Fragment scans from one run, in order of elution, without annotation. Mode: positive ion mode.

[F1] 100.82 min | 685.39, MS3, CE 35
(264.4163 100)
(502.5337 63)
(516.3820 57)
(626.1445 30)

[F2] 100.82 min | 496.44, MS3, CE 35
(419.3972 100)
(437.3134 19)
(478.4250 21)

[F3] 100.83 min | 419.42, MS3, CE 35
(166.9827 15)
(363.3672 6)
(401.4975 5)
(403.3417 100)

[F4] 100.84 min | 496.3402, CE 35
(183.9786 83)
(478.3727 100)

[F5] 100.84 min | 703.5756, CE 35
(419.8539 3)
(464.2364 4)
(467.1988 3)
(563.5294 22)
(587.7643 4)
(615.3513 8)
(626.2968 4)
(658.1736 7)
(685.5097 100)
(686.5804 52)

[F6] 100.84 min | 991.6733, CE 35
(478.4344 37)
(479.3951 7)
(496.2416 100)
(497.3297 24)
(510.2647 3)
(679.3134 20)
(932.5292 4)

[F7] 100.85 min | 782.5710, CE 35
(262.0242 100)
(313.2134 11)
(365.8159 14)
(465.0109 22)
(469.5117 35)
(470.2267 22)
(496.3634 9)
(502.5043 16)
(505.4141 9)
(526.2948 58)
(529.9894 10)
(559.8078 31)
(561.3257 8)
(593.6315 21)
(610.4965 19)
(625.9211 10)
(664.5405 20)
(678.1389 19)
(680.6885 28)
(696.7211 13)
(702.5092 29)
(725.7064 44)
(726.8015 21)
(727.6570 7)
(729.6201 16)
(751.3353 14)
(764.6647 29)
(768.5433 14)

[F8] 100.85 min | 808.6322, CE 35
(419.3617 5)
(496.4116 100)

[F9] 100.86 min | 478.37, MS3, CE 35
(419.2987 100)

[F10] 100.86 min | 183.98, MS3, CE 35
(60.0130 14)
(85.9950 100)
(103.8815 6)
(124.9659 44)
(166.0957 7)

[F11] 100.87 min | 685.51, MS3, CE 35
(502.2742 39)
(626.3279 100)

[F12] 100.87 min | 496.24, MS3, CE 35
(184.0842 88)
(478.4832 100)

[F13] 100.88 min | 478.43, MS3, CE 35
(419.3853 100)
(420.2691 9)

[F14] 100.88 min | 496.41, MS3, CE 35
(419.3400 100)
(437.2386 23)
(478.4771 21)

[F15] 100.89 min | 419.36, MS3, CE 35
(167.0846 28)
(185.2124 4)
(191.1120 4)
(213.0473 4)
(219.1226 3)
(237.2837 4)
(251.1343 8)
(279.4749 5)
(291.3900 6)
(357.2087 7)
(359.3559 3)
(403.3672 100)

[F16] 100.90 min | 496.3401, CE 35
(183.9893 93)
(478.4543 100)

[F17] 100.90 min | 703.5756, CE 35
(387.6959 3)
(398.7234 5)
(409.4214 4)
(411.4235 3)
(437.4550 3)
(442.9949 7)
(531.5587 4)
(548.4025 4)
(563.4868 22)
(615.4935 5)
(616.5542 6)
(626.3590 9)
(629.8005 9)
(655.4364 3)
(685.4428 100)
(686.4724 64)

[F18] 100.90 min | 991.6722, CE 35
(478.4332 42)
(479.4759 7)
(496.3055 100)
(497.3107 25)
(510.3824 6)
(679.3954 19)
(680.4206 5)
(932.5375 3)

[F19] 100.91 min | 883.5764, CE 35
(283.3112 52)
(453.3417 87)
(493.3047 14)
(565.5439 15)
(570.3845 58)
(571.5518 30)
(588.3958 22)
(607.2668 46)
(627.4057 48)
(653.8348 10)
(659.5635 13)
(709.3046 61)
(710.2980 37)
(727.5073 70)
(739.4181 17)
(768.3875 43)
(778.0021 13)
(836.2522 35)
(837.6544 100)
(846.0248 31)
(847.5333 62)
(864.4185 37)

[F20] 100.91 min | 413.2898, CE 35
(175.0091 12)
(239.0056 4)
(257.2767 4)
(313.2942 100)

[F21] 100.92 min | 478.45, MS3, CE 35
(283.2044 6)
(419.3465 100)

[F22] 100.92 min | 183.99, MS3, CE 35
(59.9903 8)
(85.9168 100)
(124.9119 31)
(166.0372 5)

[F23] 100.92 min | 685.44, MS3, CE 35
(502.5758 43)
(588.8536 3)
(626.5574 100)
(629.7271 32)

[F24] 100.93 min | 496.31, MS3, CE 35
(184.0162 78)
(478.4317 100)

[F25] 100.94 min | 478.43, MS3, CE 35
(163.1934 6)
(283.1992 4)
(419.3233 100)

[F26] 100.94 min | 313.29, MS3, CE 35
(93.0652 3)
(94.9835 32)
(96.8927 14)
(99.0021 5)
(102.9483 8)
(108.9957 33)
(110.8691 9)
(112.8910 9)
(117.2131 9)
(121.1210 11)
(123.0903 23)
(124.6560 10)
(134.8962 5)
(136.9413 45)
(145.0688 6)
(149.8050 8)
(151.1601 9)
(158.9875 4)
(164.9165 3)
(187.1380 8)
(195.2603 8)
(201.0299 7)
(237.4257 5)
(239.1577 84)
(257.2574 100)
(295.3665 8)
(297.6525 12)

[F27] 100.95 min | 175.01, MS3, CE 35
(74.8842 16)
(101.0240 50)
(118.9895 4)
(156.9473 100)

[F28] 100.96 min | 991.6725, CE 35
(478.3952 28)
(479.5790 9)
(496.2659 100)
(497.3697 24)
(510.3599 9)
(620.3851 4)
(679.2999 16)
(974.3064 3)

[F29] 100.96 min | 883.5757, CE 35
(268.7700 25)
(282.7378 26)
(290.7721 23)
(310.9276 40)
(332.8911 37)
(371.0627 38)
(495.3601 51)
(500.4376 43)
(555.4314 25)
(570.5756 89)
(571.4843 39)
(573.5673 49)
(581.6821 26)
(603.9684 22)
(627.4682 45)
(645.5424 47)
(647.1077 30)
(670.2947 27)
(685.5533 42)
(686.3106 41)
(694.2202 39)
(700.0926 59)
(704.4205 53)
(709.6813 53)
(788.3586 23)
(795.7509 29)
(826.5396 39)
(865.7026 100)

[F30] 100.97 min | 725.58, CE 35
(295.2340 4)
(313.2518 11)
(413.1734 27)
(469.3063 100)
(551.6107 16)
(569.3633 8)
(666.0765 4)
(666.6766 11)
(694.9299 4)
(707.5179 5)

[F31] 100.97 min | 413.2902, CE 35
(175.0962 10)
(239.0514 3)
(257.2867 6)
(313.2933 100)

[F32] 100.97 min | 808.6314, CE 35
(419.4125 4)
(496.4416 100)
(497.4404 35)

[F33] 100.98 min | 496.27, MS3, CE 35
(184.0569 78)
(347.4572 4)
(478.3973 100)

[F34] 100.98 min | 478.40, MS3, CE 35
(283.2000 5)
(419.3574 100)
(420.3642 7)

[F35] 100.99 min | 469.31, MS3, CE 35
(313.3651 9)
(336.2229 6)
(369.3055 4)
(413.3781 100)
(431.2601 8)

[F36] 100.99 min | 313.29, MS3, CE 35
(94.9283 56)
(96.8094 42)
(98.7952 7)
(108.8437 45)
(110.8180 38)
(121.0103 12)
(123.0077 6)
(137.0821 33)
(149.0016 48)
(151.0839 10)
(165.2364 8)
(167.1033 29)
(171.1553 11)
(173.0970 19)
(179.3674 11)
(219.0766 19)
(221.1825 60)
(239.2521 37)
(257.0423 100)
(295.2943 36)

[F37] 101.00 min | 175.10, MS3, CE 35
(74.9077 7)
(100.8334 100)
(156.3207 9)
(157.0975 12)

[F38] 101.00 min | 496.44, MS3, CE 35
(419.3479 100)
(420.3482 5)
(437.2730 18)
(478.4292 23)

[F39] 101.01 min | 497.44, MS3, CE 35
(419.3532 13)
(420.3338 100)
(437.5081 4)
(438.3443 27)
(479.4953 32)

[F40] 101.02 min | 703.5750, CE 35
(312.3189 18)
(323.6515 12)
(334.3023 4)
(339.2968 21)
(384.3176 4)
(476.1857 5)
(558.2581 19)
(562.8548 4)
(564.9488 4)
(577.6732 13)
(626.5288 19)
(630.7714 11)
(672.6861 14)
(684.7338 13)
(685.5179 100)
(686.6990 6)

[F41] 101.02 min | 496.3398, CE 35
(184.0021 100)
(185.0580 9)
(478.3916 98)
(479.4729 44)

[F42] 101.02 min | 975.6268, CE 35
(289.3617 12)
(471.2778 20)
(488.7095 8)
(497.7020 13)
(507.4999 12)
(545.2704 8)
(603.0283 9)
(629.6518 10)
(645.4724 13)
(657.5302 100)
(658.3967 9)
(672.6099 15)
(681.4310 15)
(713.4598 31)
(731.3995 14)
(755.6098 10)
(761.4796 15)
(778.7155 13)
(789.7263 19)
(807.4945 9)
(827.6187 9)
(832.2521 7)
(891.8369 9)
(901.8425 10)
(904.4974 11)
(931.9915 7)
(939.7658 11)
(956.9225 8)

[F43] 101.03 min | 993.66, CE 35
(308.3154 4)
(478.3686 31)
(479.3851 43)
(480.4706 6)
(496.2815 100)
(497.3726 80)
(498.3875 12)
(510.2480 4)
(511.3321 3)
(535.7108 4)
(679.3532 15)
(680.3225 23)
(681.3520 5)
(683.4524 4)
(713.3680 3)
(887.2006 5)
(933.6129 6)
(975.5767 11)

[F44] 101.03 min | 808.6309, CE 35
(419.2764 3)
(496.4297 100)
(497.4937 34)

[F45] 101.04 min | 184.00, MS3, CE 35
(59.9525 7)
(85.9794 100)
(124.9614 45)
(165.9443 4)

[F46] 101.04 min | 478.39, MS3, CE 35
(162.7655 8)
(180.9461 3)
(322.4042 7)
(419.3927 100)
(420.3568 72)

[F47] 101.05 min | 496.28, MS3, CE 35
(184.0624 98)
(234.4936 7)
(478.4915 100)

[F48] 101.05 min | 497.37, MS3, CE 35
(184.1457 81)
(261.0876 9)
(479.4850 100)

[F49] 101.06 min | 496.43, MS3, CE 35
(419.3629 100)
(420.3654 9)
(437.2340 16)
(478.4742 21)

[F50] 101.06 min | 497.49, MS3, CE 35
(420.3305 100)
(438.2382 15)
(479.5113 30)

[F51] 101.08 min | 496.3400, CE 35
(183.9916 100)
(185.0981 9)
(478.4234 91)
(479.3869 55)

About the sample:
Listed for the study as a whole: food metagenome, blank sample
Acquired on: LTQ-FT (Thermo Fisher Scientific)
Sample: organism: food metagenome; food: Bread
Data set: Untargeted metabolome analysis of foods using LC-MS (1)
